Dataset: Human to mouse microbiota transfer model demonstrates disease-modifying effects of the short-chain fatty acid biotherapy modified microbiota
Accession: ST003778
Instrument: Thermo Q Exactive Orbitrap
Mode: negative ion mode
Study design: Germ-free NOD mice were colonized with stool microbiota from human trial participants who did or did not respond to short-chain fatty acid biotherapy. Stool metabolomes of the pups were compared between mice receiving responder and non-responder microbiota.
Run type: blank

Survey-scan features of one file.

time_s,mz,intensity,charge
230,188.9305,3.8e4,-
230,364.8735,3.8e4,-
230,334.8764,3.7e4,-
230,197.0822,3.6e4,-
231,120.0566,1.8e5,-
231,131.0356,1.7e5,-
231,123.0562,1.7e5,-
231,147.0673,1.6e5,-
231,138.0671,1.6e5,-
231,111.0563,1.4e5,-
231,130.0409,1.3e5,-
231,121.0518,1.3e5,-
231,122.0360,1.3e5,-
231,134.0359,1.3e5,-
231,162.0672,1.3e5,-
231,118.0410,1.0e5,-
231,124.0515,1.0e5,-
231,187.0617,9.9e4,-
231,189.0779,9.7e4,-
231,173.0824,9.7e4,-
231,105.0457,9.4e4,-
231,95.0249,8.6e4,-
231,97.0406,8.5e4,-
231,201.0771,8.2e4,-
231,210.0778,7.8e4,-
231,200.0936,7.5e4,-
231,198.0777,6.8e4,-
231,241.0563,5.1e4,-
231,135.0666,4.9e4,-
231,135.0564,4.5e4,-
231,139.0511,4.0e4,-
231,155.0353,3.9e4,-
231,159.0302,3.7e4,-
232,223.1331,4.7e4,-
232,157.1368,1.1e5,-
232,270.2071,7.1e4,-
232,372.2217,4.8e4,-
233,157.1015,9.2e4,-
233,257.1544,6.5e4,-
233,162.9823,5.7e4,-
